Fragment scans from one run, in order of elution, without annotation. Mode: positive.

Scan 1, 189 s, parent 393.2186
216.0869 ... 100; 240.0875 ... 48; 120.0812 ... 45; 300.1073 ... 29; 165.1098 ... 25

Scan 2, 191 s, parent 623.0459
540.0073 ... 100; 558.0176 ... 35; 477.9879 ... 34; 475.9943 ... 21; 455.9875 ... 19; 393.9706 ... 16; 413.9791 ... 13; 415.9737 ... 12; 541.0070 ... 11; 331.9548 ... 7; 457.9823 ... 7; 353.9551 ... 7; 351.9594 ... 6; 478.9847 ... 5

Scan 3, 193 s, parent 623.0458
540.0060 ... 100; 477.9903 ... 36; 558.0164 ... 30; 455.9879 ... 23; 475.9938 ... 17; 393.9707 ... 16; 413.9767 ... 15; 541.0067 ... 12; 415.9753 ... 10; 331.9539 ... 7; 457.9834 ... 6; 353.9570 ... 5; 559.0184 ... 4; 478.9916 ... 4; 289.9440 ... 4

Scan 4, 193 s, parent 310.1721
175.0396 ... 100; 251.0918 ... 86; 207.0662 ... 46; 147.0440 ... 34; 119.0485 ... 26; 176.0419 ... 10; 167.0723 ... 10; 157.0379 ... 8; 107.0502 ... 8; 253.0976 ... 7; 91.0556 ... 7; 164.0465 ... 6; 136.0520 ... 5; 192.0421 ... 5; 252.0928 ... 5; 235.0608 ... 5; 162.0320 ... 5; 236.0710 ... 4; 189.0537 ... 4; 190.0618 ... 4; 208.0662 ... 4; 172.0519 ... 3; 132.0548 ... 3; 179.0686 ... 3; 159.0452 ... 3

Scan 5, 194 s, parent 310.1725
251.0913 ... 100; 175.0392 ... 59; 207.0655 ... 50; 147.0441 ... 31; 119.0507 ... 26; 91.0552 ... 16; 164.0462 ... 13; 252.0960 ... 11; 176.0423 ... 9; 179.0720 ... 9; 136.0524 ... 7; 235.0621 ... 7; 131.0526 ... 7; 167.0679 ... 7; 163.0425 ... 6; 236.0662 ... 6; 192.0409 ... 5; 191.0334 ... 5; 146.0320 ... 5; 119.0867 ... 4; 103.0578 ... 4; 110.0690 ... 4; 160.0493 ... 4; 109.0312 ... 4; 118.0355 ... 4; 133.0269 ... 4; 132.0564 ... 4; 145.0653 ... 4; 151.0442 ... 4; 132.0218 ... 4; 120.0531 ... 4; 162.0340 ... 4

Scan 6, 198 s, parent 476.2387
221.0805 ... 100; 177.0536 ... 15; 222.0823 ... 11; 70.0659 ... 8; 206.0587 ... 5; 145.0284 ... 5; 152.0350 ... 4; 473.1995 ... 4; 230.0428 ... 4; 169.1322 ... 4

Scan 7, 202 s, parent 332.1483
245.1090 ... 100; 231.0573 ... 37; 204.0693 ... 37; 203.0623 ... 35; 288.1505 ... 32; 314.1313 ... 32; 205.0768 ... 30; 231.0926 ... 18; 246.1110 ... 14; 189.0457 ... 12; 191.0611 ... 12; 268.1452 ... 8; 315.1348 ... 8; 218.0859 ... 7; 232.0605 ... 6; 217.0794 ... 6; 219.0931 ... 6; 286.1378 ... 6; 289.1516 ... 5; 176.0763 ... 5; 163.0643 ... 5; 136.0551 ... 4; 217.1136 ... 4; 232.0954 ... 4; 294.1280 ... 3; 184.0631 ... 3; 206.0787 ... 3; 216.0708 ... 3; 230.0830 ... 3; 229.0749 ... 3; 190.0527 ... 3; 225.1015 ... 3; 192.0696 ... 3; 240.1125 ... 3; 198.0649 ... 3; 175.0719 ... 2

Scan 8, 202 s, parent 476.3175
221.0789 ... 100; 89.0607 ... 28; 133.0860 ... 28; 129.1012 ... 12; 145.0261 ... 11; 84.0437 ... 10

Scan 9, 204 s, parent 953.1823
332.1412 ... 100; 333.1466 ... 20; 622.0267 ... 10; 334.1456 ... 3; 288.1514 ... 3; 314.1333 ... 3

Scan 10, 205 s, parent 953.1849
332.1406 ... 100; 333.1432 ... 15; 622.0302 ... 12; 314.1297 ... 7; 623.0374 ... 3; 267.1201 ... 3

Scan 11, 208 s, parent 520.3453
133.0850 ... 100; 89.0593 ... 93; 177.1117 ... 66; 201.1272 ... 32; 131.0670 ... 25; 181.0876 ... 25; 293.1037 ... 24; 221.1353 ... 23; 219.1368 ... 23; 129.1202 ... 22; 319.1314 ... 22

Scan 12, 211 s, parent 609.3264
271.1049 ... 100; 607.2768 ... 100; 278.1162 ... 98

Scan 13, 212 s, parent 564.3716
133.0874 ... 100; 89.0592 ... 96; 177.1130 ... 25; 120.0820 ... 16; 221.1368 ... 14; 203.0687 ... 13; 163.0425 ... 13; 547.3405 ... 13; 267.1187 ... 13; 123.0430 ... 12; 229.0862 ... 12; 361.1046 ... 11; 175.1008 ... 11; 349.1954 ... 11; 398.1579 ... 11

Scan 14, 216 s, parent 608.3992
89.0593 ... 100; 133.0858 ... 88; 177.1110 ... 48; 591.3531 ... 40; 131.0688 ... 18; 221.1414 ... 17; 178.1162 ... 15; 547.3226 ... 15; 366.1613 ... 14; 381.0923 ... 13

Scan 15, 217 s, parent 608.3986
133.0860 ... 100; 177.1154 ... 56; 89.0601 ... 50; 265.1636 ... 20; 287.0596 ... 17; 608.3930 ... 15; 431.1301 ... 15; 90.0617 ... 14; 452.1379 ... 14; 134.0898 ... 13

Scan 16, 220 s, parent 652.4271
133.0862 ... 100; 89.0595 ... 78; 177.1118 ... 49; 134.0913 ... 17; 175.0979 ... 16; 221.1380 ... 16; 635.3915 ... 10; 355.1671 ... 8

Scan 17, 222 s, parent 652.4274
133.0877 ... 100; 89.0609 ... 64; 177.1102 ... 48; 87.0446 ... 24

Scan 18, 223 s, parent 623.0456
540.0063 ... 100; 477.9907 ... 37; 558.0160 ... 34; 475.9949 ... 19; 393.9725 ... 18; 455.9868 ... 17; 415.9745 ... 14; 413.9758 ... 10; 541.0085 ... 10; 331.9542 ... 8; 351.9609 ... 7; 289.9439 ... 6; 559.0213 ... 5; 457.9799 ... 4

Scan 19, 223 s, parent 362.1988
84.0816 ... 100; 359.6815 ... 74; 87.0570 ... 64; 133.0866 ... 57; 343.0954 ... 57; 253.0804 ... 47

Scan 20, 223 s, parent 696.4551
133.0857 ... 100; 89.0607 ... 60; 177.1125 ... 49; 131.0696 ... 25; 221.1436 ... 23; 87.0443 ... 14; 679.4267 ... 14; 265.1668 ... 13; 696.4506 ... 10; 201.1199 ... 10; 175.1009 ... 9; 441.2725 ... 8; 415.2536 ... 8; 250.0880 ... 7; 329.1052 ... 7

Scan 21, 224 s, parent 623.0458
540.0066 ... 100; 477.9890 ... 37; 558.0162 ... 30; 475.9947 ... 20; 415.9746 ... 14; 393.9714 ... 14; 455.9900 ... 14; 541.0076 ... 13; 413.9776 ... 11; 351.9603 ... 9; 457.9826 ... 7; 331.9544 ... 7; 289.9435 ... 6; 269.9360 ... 5; 478.9832 ... 4

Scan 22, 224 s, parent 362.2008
344.1081 ... 100; 173.1283 ... 93; 129.1029 ... 66; 328.1053 ... 36; 133.0864 ... 22; 120.0850 ... 22; 102.0901 ... 21; 217.0411 ... 20; 359.6787 ... 20; 221.0171 ... 19; 302.1454 ... 18; 86.0974 ... 17; 130.0689 ... 17

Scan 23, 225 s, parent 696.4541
133.0848 ... 100; 89.0585 ... 83; 215.1382 ... 23; 229.1430 ... 21

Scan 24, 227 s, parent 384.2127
89.0597 ... 100; 144.0804 ... 47; 133.0880 ... 38; 297.1596 ... 37; 87.0476 ... 31; 315.1515 ... 24; 139.0547 ... 21; 237.1064 ... 21; 191.0721 ... 20

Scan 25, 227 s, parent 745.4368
133.0887 ... 100; 238.1381 ... 83; 332.1332 ... 75; 629.1600 ... 72; 705.9856 ... 70

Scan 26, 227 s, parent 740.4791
133.0861 ... 100; 89.0618 ... 34; 177.1127 ... 25; 117.0913 ... 15; 175.0947 ... 15

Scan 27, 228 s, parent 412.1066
314.1299 ... 100; 332.1405 ... 54; 333.1420 ... 16; 315.1320 ... 16; 231.0565 ... 13; 152.0666 ... 3; 84.0809 ... 3

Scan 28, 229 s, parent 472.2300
304.1531 ... 100; 305.1577 ... 29; 251.0915 ... 18; 268.1216 ... 8; 140.0801 ... 6; 120.0801 ... 5; 232.1089 ... 5; 135.1219 ... 5; 306.1664 ... 5; 470.2561 ... 5; 84.0839 ... 5

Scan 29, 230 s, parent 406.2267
89.0592 ... 100; 133.0854 ... 67; 403.7139 ... 59; 144.0768 ... 55; 403.2086 ... 50; 221.1378 ... 45; 177.1108 ... 36; 404.2075 ... 19; 241.0872 ... 18; 381.1954 ... 17; 403.2953 ... 16; 246.1095 ... 15

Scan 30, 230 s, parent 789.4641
786.3985 ... 100; 87.0435 ... 97; 785.4089 ... 92; 89.0588 ... 90; 221.1381 ... 74; 327.2000 ... 74

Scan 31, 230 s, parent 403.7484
133.0857 ... 100; 144.0764 ... 85; 177.1129 ... 57; 221.1375 ... 47; 89.0592 ... 40; 177.0914 ... 30

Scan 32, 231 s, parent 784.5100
133.0852 ... 100; 177.1132 ... 81; 175.0969 ... 31; 511.0339 ... 25; 462.0963 ... 19; 315.0640 ... 19; 767.4512 ... 17

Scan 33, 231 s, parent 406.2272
133.0878 ... 100; 89.0599 ... 67; 120.0807 ... 45; 221.1425 ... 42; 166.0933 ... 40; 404.2104 ... 38; 301.0883 ... 34; 381.1938 ... 33; 184.0215 ... 30; 403.7122 ... 29; 186.9973 ... 26; 230.9029 ... 23; 229.1177 ... 23; 274.1201 ... 23

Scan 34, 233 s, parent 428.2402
425.7191 ... 100; 89.0597 ... 86; 426.2163 ... 84; 133.0859 ... 83; 425.2188 ... 80; 166.0892 ... 75; 180.1016 ... 54; 305.1633 ... 52; 235.1059 ... 51; 426.7341 ... 42; 303.1336 ... 37; 177.1123 ... 35; 80.9454 ... 25; 209.0781 ... 23; 313.1479 ... 23; 387.1601 ... 22; 283.1155 ... 22; 419.4339 ... 21; 235.0684 ... 20

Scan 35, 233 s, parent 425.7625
180.1018 ... 100; 303.1688 ... 97; 133.0866 ... 71; 177.1132 ... 69; 89.0594 ... 56; 181.1061 ... 49; 144.0773 ... 34; 166.0891 ... 21; 262.1255 ... 18; 90.0634 ... 17; 403.2149 ... 16; 87.0441 ... 16; 302.1666 ... 15; 334.1373 ... 14; 166.1287 ... 14; 319.1786 ... 14; 365.1722 ... 13; 73.0220 ... 13; 131.0773 ... 13; 235.1067 ... 12

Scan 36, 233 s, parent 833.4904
211.0909 ... 100; 383.4721 ... 96

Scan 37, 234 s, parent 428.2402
133.0862 ... 100; 89.0590 ... 84; 425.2254 ... 45; 177.1140 ... 28; 426.2263 ... 24; 304.1470 ... 22; 102.0688 ... 22; 80.0545 ... 21; 181.1026 ... 19; 87.0443 ... 18; 197.0778 ... 17; 124.0840 ... 16; 235.1062 ... 16; 180.1019 ... 13; 221.1332 ... 13; 188.1101 ... 13; 425.7258 ... 13; 111.0798 ... 12; 303.1899 ... 11; 304.1076 ... 11

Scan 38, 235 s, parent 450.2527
447.2354 ... 100; 133.0860 ... 63; 447.7355 ... 52; 89.0603 ... 41; 144.0767 ... 34; 448.2386 ... 34; 166.0874 ... 19; 188.1041 ... 16; 177.1126 ... 14; 86.0953 ... 10; 178.1168 ... 9; 221.1422 ... 9; 244.1172 ... 8; 253.0707 ... 7; 357.1916 ... 6; 448.1725 ... 6

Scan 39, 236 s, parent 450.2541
447.7360 ... 100; 447.2308 ... 92; 177.1111 ... 80; 133.0860 ... 68; 89.0615 ... 65; 144.0761 ... 57; 448.2254 ... 50; 188.1009 ... 36; 166.0940 ... 21; 86.0964 ... 20; 232.1279 ... 19; 303.1379 ... 18; 221.1407 ... 18; 425.2225 ... 17; 434.2303 ... 17; 122.0602 ... 16; 169.0193 ... 15; 143.1228 ... 15; 191.1176 ... 15; 308.1049 ... 14; 448.7275 ... 14; 448.1520 ... 14; 391.1953 ... 12; 187.1047 ... 12

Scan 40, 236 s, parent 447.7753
133.0864 ... 100; 89.0609 ... 68; 144.0766 ... 50; 154.1006 ... 35; 177.1109 ... 32; 155.1024 ... 27; 90.0645 ... 25; 166.0860 ... 22; 283.1758 ... 18; 356.1986 ... 18

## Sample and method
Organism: Homo sapiens
MS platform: maXis
Study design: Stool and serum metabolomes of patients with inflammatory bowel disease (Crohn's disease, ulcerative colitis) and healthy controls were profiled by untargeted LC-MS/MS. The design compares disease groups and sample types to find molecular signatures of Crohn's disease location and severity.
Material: feces
Clinical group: Crohn's disease
Study: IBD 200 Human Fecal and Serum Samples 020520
